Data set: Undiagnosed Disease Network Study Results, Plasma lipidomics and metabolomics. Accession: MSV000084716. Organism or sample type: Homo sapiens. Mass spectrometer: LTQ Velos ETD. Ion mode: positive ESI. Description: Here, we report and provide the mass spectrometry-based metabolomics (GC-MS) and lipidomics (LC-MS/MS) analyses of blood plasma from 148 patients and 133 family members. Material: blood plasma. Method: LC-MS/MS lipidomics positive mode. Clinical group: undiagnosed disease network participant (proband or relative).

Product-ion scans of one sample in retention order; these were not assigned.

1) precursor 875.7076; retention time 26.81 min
m/z:
875.7145 595.4684 621.5114 597.4991 593.4767 596.5020 573.5132 622.4891 599.5870 623.4817 619.5280 575.5802
RelativeIntensity:
100 28 20 5 5 2 2 2 2 1 1 1

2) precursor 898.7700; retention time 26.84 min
m/z:
881.7764 600.5468 601.5338 880.8760 599.5821 863.7529 598.5085 602.5746 597.5527 603.5908 643.5429
RelativeIntensity:
100 31 28 18 14 5 4 4 3 3 3

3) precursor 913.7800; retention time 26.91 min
m/z:
633.4843 657.4874 645.4808 609.4805 587.5012 575.5021 611.4971 113.1152 247.2740 165.8175 384.6941 180.1297 232.9539 299.2445 95.0827 189.9350 473.8396
RelativeIntensity:
100 55 43 34 33 32 28 20 20 20 19 18 18 18 17 17 17

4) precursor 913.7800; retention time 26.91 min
m/z:
633.5479 609.6381 597.5397 645.6686 657.6529 896.5943 611.5474 671.6744 643.5319 634.6041 646.5325 631.5983 610.6335 658.5795 583.5480 598.6133 632.6536 672.6423 635.6466 617.5980 339.3041 612.5908 853.9867 659.6545 647.6277 615.7214 587.5687 621.5925
RelativeIntensity:
100 90 86 85 67 42 33 31 29 26 25 24 21 21 18 16 14 14 13 12 12 10 10 9 9 8 8 8

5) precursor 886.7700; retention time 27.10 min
m/z:
869.7178 589.4994 601.4850 588.4816 600.4763 587.4757 591.5055 851.7985 868.9092 590.5105 586.4503 599.5596 603.5563 576.4922 585.4406 598.4383 602.5151 577.4614
RelativeIntensity:
100 21 18 16 14 13 10 9 8 8 7 7 3 3 3 3 3 2

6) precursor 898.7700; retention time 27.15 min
m/z:
881.8143 576.5660 577.5377 575.5373 625.5618 624.5624 880.8460 601.5752 863.8162 600.5407 578.5504 599.5273 287.2259 288.2292 623.5615 579.5249 598.6123 314.2812 269.2875 270.1970 626.6119
RelativeIntensity:
100 81 73 28 17 16 11 10 8 7 6 5 4 4 4 4 2 2 2 2 2

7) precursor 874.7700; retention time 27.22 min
m/z:
857.8020 575.5519 603.5444 576.5309 577.5065 574.5390 602.5618 601.5842 573.5110 856.9664 839.7823 600.5515 599.5092
RelativeIntensity:
100 43 39 38 37 35 33 17 11 11 10 10 2

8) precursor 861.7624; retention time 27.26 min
m/z:
844.8961 549.5593 581.6387 539.6234 605.6594 576.5675 565.7688 564.6837 563.7248 588.4866 574.5791 844.1002 567.5986 587.7378 603.5763 566.5862 601.4790 590.6251 531.3310 602.6062 505.4866 625.2844 579.6123 561.6818 578.5543 589.6078 497.4419 562.4605
RelativeIntensity:
100 80 59 51 50 47 47 46 42 40 40 39 37 33 27 26 26 26 26 25 25 24 23 23 16 16 16 15

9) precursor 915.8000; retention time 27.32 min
m/z:
611.6187 897.9019 633.6194 659.6473 647.6954 673.5388 898.8530 586.6863 575.5683 646.8320 576.4398 645.6026 585.4618 648.8311 635.6031 660.4678 857.9579 613.7623 589.9083 623.8357 612.6351 616.5927 583.6391 577.7291 262.2774 600.5852 634.7795 503.4694
RelativeIntensity:
100 89 64 49 45 43 41 33 31 30 30 29 24 23 23 22 20 17 17 16 16 15 15 15 14 14 14 13

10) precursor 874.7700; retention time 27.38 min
m/z:
857.6853 601.4935 577.4880 600.5041 576.4811 575.4623 579.4563 578.4953 574.4823 839.7162 599.5256 573.5026 603.4907
RelativeIntensity:
100 26 25 23 19 15 15 13 10 10 6 3 3

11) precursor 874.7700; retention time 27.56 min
m/z:
857.7630 575.5056 552.5142 553.5150 601.5153 603.5274 551.5485 577.4962 600.5119 856.8522 578.5157 579.5405 839.7651 576.5246 599.5449 574.5961 573.5180 287.1970 288.2211 550.5557 313.3228 314.2480
RelativeIntensity:
100 71 70 56 42 33 25 22 21 12 11 11 8 7 6 5 3 3 3 3 3 2

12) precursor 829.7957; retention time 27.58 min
m/z:
570.5468 523.4721 225.2212 272.2964 95.0853 109.1009 123.1168 299.2573 135.1167 254.2857 121.1011 97.1011
RelativeIntensity:
100 43 10 7 6 5 3 3 2 2 2 2
